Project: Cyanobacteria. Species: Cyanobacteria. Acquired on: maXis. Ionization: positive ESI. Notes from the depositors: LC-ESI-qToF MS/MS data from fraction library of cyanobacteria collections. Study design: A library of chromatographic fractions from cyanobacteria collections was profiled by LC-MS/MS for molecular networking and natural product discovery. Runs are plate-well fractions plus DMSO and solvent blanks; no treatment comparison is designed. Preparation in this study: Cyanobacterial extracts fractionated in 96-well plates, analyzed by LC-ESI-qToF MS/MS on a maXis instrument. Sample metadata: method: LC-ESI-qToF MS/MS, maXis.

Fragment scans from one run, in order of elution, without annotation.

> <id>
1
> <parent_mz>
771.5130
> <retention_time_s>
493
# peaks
(769.5583,34.2)
(769.4885,100.0)
(768.5319,17.7)
(767.5232,17.4)
(757.9283,13.3)
(727.4789,17.1)
(648.9403,15.7)
(634.8802,26.4)
(601.5112,14.2)
(520.2972,26.4)
(519.2897,42.0)
(498.8994,40.0)
(496.0817,12.8)
(494.2834,33.6)
(493.2723,79.1)
(491.2523,29.6)
(430.9129,26.4)
(413.2988,13.3)
(395.2556,13.6)
(383.2643,14.8)
(369.2422,18.8)
(355.2008,12.8)
(333.3305,12.5)
(309.2432,13.1)
(306.1813,19.4)
(299.2556,14.8)
(285.1544,16.8)
(275.2135,12.5)
(272.2072,14.2)
(263.1226,14.2)
(231.1890,12.8)
(226.9530,68.4)
(168.1017,21.2)
(158.9638,13.3)
(145.1014,13.6)
(105.0690,13.9)
END

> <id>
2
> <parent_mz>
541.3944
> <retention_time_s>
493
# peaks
(541.3875,25.7)
(539.8656,8.0)
(539.3845,10.7)
(538.6047,9.6)
(538.4099,10.2)
(538.2436,8.3)
(526.4841,11.0)
(522.4846,15.6)
(521.4786,30.0)
(520.4731,39.1)
(519.1471,7.1)
(507.5121,8.9)
(503.4669,14.6)
(502.4626,22.2)
(490.4740,7.8)
(483.8082,7.5)
(458.4347,11.7)
(455.3206,7.1)
(441.3005,6.5)
(381.4192,7.0)
(371.2298,8.9)
(284.2879,7.1)
(283.2802,8.3)
(281.3191,6.5)
(267.1471,8.9)
(266.9623,6.7)
(266.2538,7.1)
(265.2711,25.5)
(264.2675,100.0)
(253.2696,16.2)
(250.2569,6.7)
(247.2465,8.9)
(236.2491,7.6)
(224.2024,6.5)
(189.1004,7.1)
(99.0595,8.3)
END

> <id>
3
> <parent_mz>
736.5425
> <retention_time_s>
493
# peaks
(736.5323,100.0)
(734.5536,12.0)
(734.5388,16.0)
(734.4833,10.9)
(732.8389,9.3)
(732.6130,10.7)
(721.4147,9.9)
(702.4301,8.2)
(673.5673,11.0)
(655.2675,8.6)
(635.4283,10.1)
(596.1487,8.4)
(591.4685,9.0)
(573.5229,20.4)
(568.4055,8.6)
(566.8881,8.6)
(546.3825,8.8)
(518.4897,8.6)
(497.2704,11.0)
(482.3189,8.6)
(460.2433,8.6)
(437.2292,9.0)
(371.1953,8.2)
(358.2344,8.8)
(349.1909,10.5)
(341.1742,8.2)
(337.2080,8.8)
(320.2668,11.4)
(313.2743,8.2)
(249.1058,9.1)
(226.9513,8.0)
(182.0351,10.7)
(163.1505,9.3)
(158.9563,8.2)
(137.0964,9.1)
(111.1211,8.4)
END

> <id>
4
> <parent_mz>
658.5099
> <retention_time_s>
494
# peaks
(656.5105,67.3)
(656.4641,55.4)
(656.4244,100.0)
(655.5240,65.3)
(655.4506,58.4)
(654.4836,46.5)
(613.4412,50.5)
(588.4883,46.5)
(544.4396,44.5)
(490.3476,57.4)
(481.2768,44.5)
(472.3501,52.5)
(442.3171,57.4)
(433.3123,51.5)
(431.3336,74.2)
(430.3272,43.6)
(406.2402,46.5)
(363.2941,51.5)
(359.1692,43.6)
(348.2803,43.6)
(335.2701,46.5)
(335.2373,45.5)
(334.2669,44.5)
(307.1328,43.6)
(257.0561,44.5)
(249.1515,46.5)
(247.1119,60.4)
(244.2543,45.5)
(231.1376,44.5)
(223.1647,44.5)
(218.0888,56.4)
(187.1294,47.5)
(152.0239,47.5)
(142.9701,49.5)
(133.0648,50.5)
(118.1201,45.5)
END

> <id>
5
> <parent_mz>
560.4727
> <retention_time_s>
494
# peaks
(558.5582,9.9)
(558.4890,76.5)
(557.4869,100.0)
(557.4329,14.8)
(557.2613,6.3)
(556.7023,6.0)
(556.2703,6.7)
(549.5172,6.8)
(542.4518,5.7)
(526.3407,6.7)
(525.2773,6.1)
(519.2506,5.7)
(517.8004,6.0)
(516.5194,6.4)
(489.3921,6.0)
(465.5696,5.6)
(436.3550,5.3)
(425.8628,6.0)
(404.3043,7.7)
(383.3291,5.8)
(312.2003,5.8)
(304.2233,7.1)
(285.2386,7.2)
(280.1930,21.2)
(279.1904,35.1)
(277.2011,5.4)
(274.2267,5.7)
(263.2546,7.1)
(256.7495,5.6)
(243.2037,5.4)
(219.2038,7.1)
(206.0725,5.6)
(189.0891,5.4)
(149.1331,5.6)
(147.1118,5.8)
(107.0818,5.8)
END

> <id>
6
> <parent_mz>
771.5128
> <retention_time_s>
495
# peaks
(769.5411,53.6)
(769.4824,81.9)
(768.5591,22.4)
(767.5380,22.4)
(767.4832,19.8)
(702.8794,30.0)
(637.4962,30.0)
(627.5101,19.8)
(590.4966,30.4)
(566.8934,25.7)
(522.3120,24.1)
(521.3085,58.7)
(520.3715,25.3)
(520.2959,20.3)
(519.2900,75.1)
(498.8984,34.6)
(495.2795,24.9)
(494.2815,28.3)
(493.2739,96.6)
(492.3466,19.4)
(491.2619,91.6)
(457.2458,19.8)
(387.2476,25.7)
(309.2375,26.2)
(282.1071,19.8)
(261.2015,27.0)
(243.0826,19.4)
(236.1416,20.3)
(226.9486,100.0)
(217.1886,19.4)
(192.1062,21.5)
(181.1283,19.8)
(178.1646,19.4)
(161.1001,20.7)
(158.9601,84.0)
(145.0469,19.4)
END

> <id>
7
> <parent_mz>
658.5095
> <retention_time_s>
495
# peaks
(658.5005,100.0)
(656.5379,6.3)
(656.4885,15.0)
(655.5339,5.7)
(655.4994,6.9)
(655.4288,5.4)
(641.4773,5.6)
(639.5682,5.1)
(595.4823,5.4)
(594.4490,6.7)
(593.4975,5.5)
(581.4327,5.3)
(529.3862,5.3)
(524.3422,5.6)
(494.5528,5.1)
(490.3503,9.7)
(463.3049,5.3)
(462.3118,6.9)
(461.3353,5.9)
(433.3170,5.4)
(432.3112,6.7)
(389.1691,5.1)
(357.1761,5.1)
(349.1867,5.4)
(345.2776,5.2)
(334.2774,6.7)
(252.8735,8.0)
(250.1022,5.3)
(232.9100,6.0)
(197.1708,5.6)
(181.0614,5.6)
(162.0564,5.9)
(150.0643,11.1)
(135.0231,4.9)
(126.0490,5.6)
(105.0709,5.7)
END

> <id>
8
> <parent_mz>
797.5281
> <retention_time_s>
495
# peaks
(795.5350,63.3)
(795.4995,100.0)
(795.3644,26.6)
(794.7010,27.1)
(794.5472,49.7)
(793.5417,49.2)
(734.4926,23.1)
(692.4213,31.2)
(667.3898,20.6)
(666.8217,21.6)
(660.5030,20.6)
(659.4980,36.7)
(627.4653,27.6)
(506.7637,23.1)
(501.3480,22.6)
(497.3039,35.7)
(491.2566,41.7)
(488.4415,20.6)
(485.3453,23.1)
(441.3166,21.6)
(430.9091,22.1)
(412.3519,21.1)
(338.2793,21.6)
(334.2645,21.1)
(314.1340,21.6)
(304.0775,30.7)
(300.8929,22.1)
(278.0799,28.1)
(232.9138,22.1)
(226.9517,38.7)
(221.1086,40.7)
(217.1958,22.1)
(187.1455,22.1)
(145.1198,21.6)
(135.0832,21.1)
(89.9583,27.1)
END

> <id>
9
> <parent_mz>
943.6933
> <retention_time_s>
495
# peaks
(941.6240,100.0)
(940.6248,70.7)
(939.6815,74.4)
(897.5747,52.4)
(876.6491,68.3)
(875.5887,52.4)
(844.6184,81.7)
(809.9348,51.2)
(808.5667,56.1)
(807.2959,54.9)
(783.5537,59.7)
(774.5320,51.2)
(745.4475,50.0)
(744.5240,50.0)
(739.4874,64.6)
(736.5164,56.1)
(721.9269,54.9)
(614.4562,50.0)
(523.6115,78.1)
(522.6024,56.1)
(517.5015,48.8)
(508.5934,53.7)
(503.2661,51.2)
(494.5601,100.0)
(467.3321,54.9)
(463.2566,59.7)
(456.8373,48.8)
(431.2645,61.0)
(365.1988,54.9)
(357.2099,52.4)
(271.7932,51.2)
(249.1808,50.0)
(243.9492,51.2)
(225.1041,53.7)
(158.9589,51.2)
(109.1242,54.9)
END

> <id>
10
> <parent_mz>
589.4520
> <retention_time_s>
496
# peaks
(587.6191,14.8)
(587.5063,100.0)
(587.4503,46.7)
(587.4324,64.3)
(587.3506,13.3)
(586.4870,16.3)
(586.4353,42.8)
(586.4055,17.9)
(580.9626,12.0)
(571.4695,13.0)
(569.4568,15.3)
(553.4528,12.2)
(545.3170,12.5)
(524.3400,13.0)
(523.3309,34.9)
(467.3081,11.7)
(463.3028,15.6)
(457.3571,14.8)
(456.8428,11.7)
(456.3866,14.3)
(433.2508,12.0)
(429.3654,12.2)
(322.2034,11.7)
(321.2574,12.0)
(311.1603,12.7)
(273.1303,12.5)
(249.1495,13.3)
(226.9546,15.1)
(215.1854,13.3)
(210.9258,18.1)
(199.0910,12.0)
(164.9192,29.1)
(156.0750,15.8)
(154.1242,15.1)
(142.9334,15.8)
(93.9315,12.2)
END

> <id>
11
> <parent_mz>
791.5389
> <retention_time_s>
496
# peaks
(789.5221,74.5)
(789.3811,24.0)
(787.5692,24.5)
(776.5831,32.3)
(724.5134,28.1)
(669.4507,25.0)
(658.5101,65.1)
(629.4642,25.0)
(588.4511,25.5)
(586.8059,25.5)
(571.3744,26.0)
(545.3048,50.5)
(537.3051,37.5)
(535.2856,51.6)
(532.8126,25.0)
(515.8955,24.0)
(498.3105,31.8)
(497.3586,40.1)
(497.3046,100.0)
(493.2613,23.4)
(492.2586,30.2)
(491.2529,92.7)
(449.2291,26.6)
(441.2707,26.6)
(432.3093,26.6)
(355.2882,25.5)
(318.2081,59.4)
(317.2090,39.6)
(302.2063,27.6)
(243.0841,30.7)
(226.9534,27.6)
(179.1383,25.5)
(163.1486,29.7)
(127.0364,23.4)
(117.0581,31.3)
(97.0275,27.6)
END

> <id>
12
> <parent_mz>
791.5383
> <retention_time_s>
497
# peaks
(791.5273,100.0)
(789.5657,8.3)
(789.5030,8.6)
(788.4711,3.0)
(719.8500,2.7)
(659.5076,2.9)
(658.5000,4.0)
(643.4763,2.9)
(622.7787,3.0)
(545.3107,3.5)
(538.3218,2.7)
(536.2864,5.5)
(535.2870,6.6)
(523.5984,3.9)
(518.2724,3.1)
(508.5778,4.4)
(499.3094,3.6)
(498.3146,5.9)
(497.3090,19.2)
(475.3310,3.3)
(367.2079,4.0)
(350.3412,3.4)
(336.7880,3.4)
(320.8643,2.6)
(319.2206,2.6)
(317.2067,7.6)
(313.2800,3.1)
(308.2571,2.7)
(288.2786,2.7)
(263.0904,2.9)
(226.9505,5.9)
(206.1872,2.7)
(171.1111,2.6)
(151.0659,2.9)
(104.0616,2.6)
(101.0604,3.1)
END

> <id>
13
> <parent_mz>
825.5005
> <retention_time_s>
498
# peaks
(823.5316,6.5)
(822.5296,7.5)
(821.5312,3.3)
(821.4918,3.3)
(791.5178,20.4)
(790.5115,46.1)
(789.5109,100.0)
(677.9446,3.1)
(624.9014,3.8)
(544.1705,3.1)
(535.2791,4.2)
(534.2670,3.5)
(533.2703,10.6)
(520.3043,3.7)
(497.3062,5.1)
(478.2428,3.5)
(315.1929,3.2)
END

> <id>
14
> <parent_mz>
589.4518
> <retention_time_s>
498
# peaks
(587.6943,32.9)
(587.5026,100.0)
(587.4714,85.2)
(587.4217,55.0)
(586.4714,52.3)
(585.7370,28.2)
(575.4836,26.8)
(558.5175,27.5)
(555.3610,30.2)
(530.2484,26.8)
(524.8222,30.2)
(523.2880,27.5)
(478.5344,29.5)
(450.4033,27.5)
(437.4208,29.5)
(352.1877,28.9)
(337.1631,46.3)
(309.1453,34.9)
(292.1200,29.5)
(279.2765,32.2)
(253.1937,26.8)
(243.2073,42.3)
(236.9288,28.9)
(199.0962,27.5)
(191.1092,29.5)
(172.1070,40.3)
(172.0705,42.9)
(165.1268,33.5)
(164.9224,31.5)
(155.0772,26.8)
(147.1217,32.9)
(145.1008,30.2)
(141.0513,34.2)
(130.0740,26.2)
(127.0343,36.9)
(111.0414,42.3)
END

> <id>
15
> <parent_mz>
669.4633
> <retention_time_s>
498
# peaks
(669.4692,100.0)
(667.5977,12.6)
(667.5549,16.9)
(667.5147,15.8)
(667.4830,26.1)
(667.4449,24.3)
(666.5267,11.0)
(666.3977,12.8)
(601.4433,16.0)
(600.4221,20.8)
(599.4269,23.1)
(536.4951,11.0)
(497.3505,10.5)
(469.2756,26.8)
(430.9251,10.3)
(389.1347,12.6)
(355.2534,10.1)
(333.2071,10.1)
(321.3685,13.7)
(320.1886,11.9)
(313.2357,10.5)
(311.2907,11.4)
(279.1967,12.8)
(270.3060,12.4)
(267.8346,13.3)
(257.2094,11.4)
(239.1951,11.0)
(233.1208,9.6)
(225.0717,9.6)
(195.1391,11.4)
(182.0620,10.5)
(181.1769,9.8)
(166.0872,12.1)
(149.1371,11.4)
(138.0934,14.0)
(127.0388,13.0)
END

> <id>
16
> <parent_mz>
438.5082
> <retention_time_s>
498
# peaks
(438.5031,100.0)
(436.3560,8.7)
(435.3533,4.8)
(423.3290,8.2)
(371.1597,5.9)
(369.1581,6.2)
(361.1486,7.1)
(301.1777,8.6)
(275.2928,5.9)
(213.0074,6.6)
(130.0944,6.6)
END

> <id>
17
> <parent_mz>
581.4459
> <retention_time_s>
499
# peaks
(581.4409,100.0)
(579.4747,6.4)
(579.4392,7.1)
(579.3549,4.1)
(579.2668,3.0)
(578.5572,3.2)
(578.4543,9.5)
(566.5133,4.1)
(564.4823,2.7)
(546.4946,3.7)
(534.4367,3.2)
(511.2780,3.6)
(485.3421,3.2)
(473.2377,3.9)
(461.3972,3.0)
(460.4486,3.4)
(441.3299,2.7)
(438.3206,2.7)
(433.3677,2.7)
(394.3542,2.8)
(379.9217,3.0)
(360.3020,2.9)
(329.1506,2.9)
(315.1868,2.8)
(306.9099,3.1)
(305.1620,3.1)
(292.2393,2.7)
(280.1988,3.4)
(279.1989,3.3)
(257.2223,3.7)
(254.2876,4.4)
(217.2022,3.1)
(182.0782,2.7)
(171.0670,4.8)
(164.9185,13.4)
(109.1016,2.7)
END

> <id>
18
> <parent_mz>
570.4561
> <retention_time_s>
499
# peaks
(570.4490,100.0)
(568.8996,11.0)
(568.4445,12.6)
(568.3994,12.0)
(567.9034,16.1)
(567.5853,10.8)
(567.4739,26.4)
(567.3087,7.7)
(562.8157,7.9)
(537.4316,8.3)
(534.4827,10.0)
(506.3368,10.4)
(486.4389,7.5)
(431.9146,8.9)
(430.9227,8.5)
(421.4108,7.9)
(404.9098,7.5)
(364.9296,10.6)
(349.8573,7.9)
(319.0892,9.1)
(317.9809,9.8)
(297.1730,7.3)
(296.9398,7.5)
(293.1382,8.7)
(288.1132,7.3)
(285.1714,9.6)
(269.1262,10.0)
(257.2702,7.3)
(229.0757,7.5)
(228.9462,7.9)
(228.0226,8.3)
(226.9531,18.5)
(220.0922,10.2)
(213.1673,8.1)
(205.1939,10.2)
(158.9682,8.1)
END

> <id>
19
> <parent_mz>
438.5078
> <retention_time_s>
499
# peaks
(435.2948,39.3)
(427.2120,72.1)
(422.7316,59.0)
(417.4000,67.2)
(395.7586,73.8)
(390.8562,77.1)
(390.1562,67.2)
(371.1585,100.0)
(364.2950,78.7)
(340.2670,67.2)
(301.1807,70.5)
(238.1805,60.7)
(225.2629,57.4)
(207.1115,63.9)
(202.9733,70.5)
(199.1296,63.9)
(180.1417,86.9)
(133.0968,70.5)
END

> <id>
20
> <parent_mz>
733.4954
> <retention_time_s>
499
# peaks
(733.4899,100.0)
(731.5735,10.5)
(731.4520,9.9)
(730.5103,9.1)
(729.4971,6.2)
(719.4696,6.8)
(702.4200,6.2)
(599.4242,10.8)
(520.3137,8.8)
(505.2781,13.1)
(470.2730,6.5)
(469.4922,8.5)
(469.2740,28.8)
(466.5246,9.7)
(465.3474,6.8)
(456.2752,9.6)
(455.2563,8.7)
(403.2254,7.6)
(377.2442,7.3)
(369.2234,8.4)
(364.9220,6.8)
(362.9211,6.2)
(343.2179,6.4)
(335.2463,7.2)
(313.1759,7.3)
(305.1322,10.4)
(294.9368,6.2)
(266.1079,6.7)
(261.2215,6.1)
(247.2060,8.1)
(247.1622,6.1)
(243.0874,13.7)
(226.9438,6.1)
(185.0417,14.8)
(158.9654,11.6)
(133.0991,8.7)
END

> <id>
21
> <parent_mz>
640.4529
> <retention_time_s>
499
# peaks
(640.4463,100.0)
(638.4930,8.4)
(638.4532,10.3)
(638.3019,8.2)
(637.5104,9.9)
(637.4387,16.6)
(637.3948,11.1)
(637.0153,7.9)
(619.3715,7.7)
(613.9940,7.9)
(600.4370,17.4)
(591.9047,7.0)
(578.9316,7.0)
(578.4240,8.4)
(570.4494,27.4)
(543.2472,7.5)
(503.3500,7.5)
(499.3635,7.7)
(441.3260,7.7)
(388.1969,7.2)
(386.2993,7.7)
(371.1700,7.4)
(343.1736,9.2)
(333.2197,11.5)
(317.2006,8.0)
(301.1734,7.5)
(297.1833,7.0)
(290.1064,9.7)
(272.2665,8.2)
(257.2670,7.0)
(217.1259,7.2)
(205.1227,7.9)
(167.1098,7.9)
(158.0758,7.2)
(156.1324,7.2)
(122.0658,10.9)
END

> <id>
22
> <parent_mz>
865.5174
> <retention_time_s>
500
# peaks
(862.5847,3.1)
(861.5656,3.7)
(821.5007,3.6)
(820.5048,4.2)
(819.4987,7.2)
(800.5229,5.3)
(799.5248,13.1)
(798.5201,54.9)
(797.5179,100.0)
(796.0682,3.1)
(659.2589,3.7)
(559.2819,3.2)
(520.2947,9.4)
(519.2897,20.7)
(323.1897,3.4)
END

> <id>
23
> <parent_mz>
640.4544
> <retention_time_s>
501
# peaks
(638.5253,47.0)
(638.4719,100.0)
(637.9621,61.2)
(637.4450,99.0)
(624.5048,43.9)
(617.3869,42.9)
(608.4044,41.8)
(585.5110,50.0)
(570.4448,76.5)
(508.5947,47.0)
(500.8903,39.8)
(497.7859,42.9)
(482.3477,43.9)
(470.3370,45.9)
(437.1298,47.0)
(413.2183,39.8)
(384.1879,39.8)
(368.2832,49.0)
(365.1807,43.9)
(364.2494,39.8)
(363.1790,47.0)
(333.2044,43.9)
(331.2375,39.8)
(315.2081,48.0)
(313.2724,44.9)
(310.2699,43.9)
(306.3175,47.0)
(298.3202,41.8)
(288.1943,40.8)
(286.1470,48.0)
(285.2387,40.8)
(268.9401,40.8)
(263.1616,47.0)
(221.1980,48.0)
(216.1534,56.1)
(103.0510,39.8)
END

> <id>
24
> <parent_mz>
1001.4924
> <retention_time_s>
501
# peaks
(999.6574,10.3)
(998.7780,10.3)
(972.5740,9.1)
(969.0082,8.5)
(956.4770,11.9)
(955.4838,26.7)
(875.1022,9.9)
(865.5258,15.4)
(822.5604,9.7)
(819.5117,15.2)
(800.5093,16.8)
(799.5214,30.3)
(798.5228,45.3)
(798.4269,8.3)
(797.5115,100.0)
(743.3696,9.7)
(695.4745,9.3)
(684.3134,9.5)
(597.4379,8.9)
(586.3445,11.5)
(566.3438,8.7)
(565.3591,8.5)
(560.2869,13.5)
(559.2864,32.9)
(531.2346,8.5)
(519.2967,35.3)
(494.5584,8.3)
(456.8512,8.5)
(323.1934,17.8)
(313.1795,8.5)
(301.2113,14.6)
(299.0700,8.7)
(282.2950,9.9)
(226.9470,9.3)
(192.1618,8.9)
(158.9654,10.1)
END

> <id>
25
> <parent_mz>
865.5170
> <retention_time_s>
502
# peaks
(865.5216,4.2)
(819.5001,8.9)
(799.5241,18.1)
(798.5196,55.9)
(797.5171,100.0)
(520.2952,7.0)
(519.2914,16.7)
END

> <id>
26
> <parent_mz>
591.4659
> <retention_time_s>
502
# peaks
(589.5610,10.7)
(589.4427,100.0)
(589.2059,5.6)
(588.4952,6.5)
(588.2159,6.4)
(586.2892,5.1)
(576.4563,5.2)
(570.4958,5.4)
(563.3448,6.4)
(554.6628,5.5)
(554.4471,6.2)
(530.4413,5.2)
(525.3698,6.2)
(523.4677,5.5)
(513.4944,5.4)
(512.2891,5.9)
(511.2823,11.4)
(471.4210,6.0)
(466.2968,5.0)
(463.3103,7.9)
(433.3926,5.7)
(428.4348,5.6)
(381.7379,5.4)
(363.1714,5.0)
(335.2154,9.6)
(317.2396,5.6)
(312.0991,5.9)
(305.1412,5.0)
(290.2455,5.0)
(259.2084,5.1)
(249.1846,5.4)
(248.1614,5.7)
(230.1222,6.5)
(210.1155,6.1)
(164.9169,10.1)
(142.9366,5.9)
END

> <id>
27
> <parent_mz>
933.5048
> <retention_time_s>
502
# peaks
(931.6704,14.9)
(930.6102,5.9)
(887.4822,5.2)
(862.6646,3.3)
(846.5791,3.6)
(839.5725,3.3)
(801.5134,4.1)
(800.5413,3.6)
(799.5214,19.0)
(798.5181,44.3)
(797.7834,3.5)
(797.5178,100.0)
(797.2224,4.0)
(796.5782,6.2)
(796.1468,3.4)
(781.9519,4.0)
(781.5247,4.3)
(753.4971,3.3)
(728.3925,3.5)
(650.4121,3.2)
(642.5076,3.2)
(613.4911,3.5)
(553.4775,3.3)
(539.2339,3.3)
(520.2973,9.2)
(519.2963,15.6)
(496.5743,3.5)
(467.2343,3.3)
(437.3337,3.6)
(426.5130,4.3)
(410.4878,3.6)
(388.8521,3.6)
(369.3076,3.6)
(307.1505,3.6)
(269.1262,3.6)
(226.9486,3.2)
END

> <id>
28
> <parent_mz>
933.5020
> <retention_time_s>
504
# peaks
(931.6983,8.5)
(931.6222,8.8)
(931.5850,11.4)
(930.5930,9.7)
(929.5988,6.4)
(903.1135,6.3)
(800.5187,8.0)
(799.5236,21.6)
(798.5234,45.1)
(797.5178,100.0)
(781.5516,6.9)
(777.5062,6.3)
(651.4534,7.0)
(633.4841,6.3)
(602.4692,6.9)
(597.4965,6.4)
(585.2898,7.7)
(548.6980,8.1)
(536.2653,6.6)
(533.2828,6.6)
(519.2933,23.0)
(497.3200,6.4)
(481.3430,6.7)
(457.8602,7.5)
(439.3758,7.2)
(379.1852,7.7)
(362.9236,8.0)
(357.2411,7.4)
(347.1859,6.7)
(256.0905,6.4)
(226.9556,20.5)
(212.1980,6.6)
(190.8976,6.7)
(185.0635,7.7)
(173.0904,7.4)
(157.1888,8.9)
END

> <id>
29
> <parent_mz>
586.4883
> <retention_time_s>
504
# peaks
(584.4600,100.0)
(584.3793,33.1)
(583.6096,39.7)
(583.4535,72.1)
(565.5250,29.4)
(562.4196,36.0)
(547.3934,32.4)
(546.4391,52.2)
(544.4451,27.9)
(527.8914,27.2)
(523.4422,28.7)
(522.4492,84.6)
(511.3771,28.7)
(500.4229,27.9)
(486.4919,30.9)
(478.3565,30.9)
(466.5464,28.7)
(417.1523,30.9)
(413.2711,27.2)
(399.2549,27.2)
(393.6750,29.4)
(348.8903,33.8)
(333.2729,26.5)
(333.2438,33.1)
(331.1869,27.9)
(312.1555,30.2)
(288.2046,26.5)
(273.0686,40.5)
(225.1466,26.5)
(199.0896,27.2)
(186.0775,38.3)
(173.1349,40.5)
(164.9326,37.5)
(136.1103,30.2)
(121.1002,26.5)
(109.0705,43.4)
END

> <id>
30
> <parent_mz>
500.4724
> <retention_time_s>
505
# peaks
(500.4657,56.0)
(498.4283,5.8)
(498.3824,5.8)
(498.2813,9.0)
(497.8086,5.8)
(497.5781,18.5)
(496.3393,5.9)
(484.4671,12.4)
(483.9925,8.6)
(483.4583,35.8)
(482.4547,100.0)
(464.4414,9.5)
(434.4272,11.9)
(430.9101,9.2)
(403.3094,6.1)
(362.9252,15.9)
(338.7708,5.8)
(320.8637,17.2)
(311.2838,7.6)
(297.9971,5.8)
(294.9473,6.5)
(256.2616,28.1)
(244.2257,13.6)
(239.2562,8.4)
(238.2507,12.4)
(228.9552,5.8)
(228.2571,5.6)
(227.9548,7.1)
(226.9517,73.3)
(226.2588,6.8)
(219.1307,6.5)
(209.2250,6.7)
(192.9517,5.6)
(158.9657,7.7)
(131.0884,5.6)
(114.0928,8.7)
END
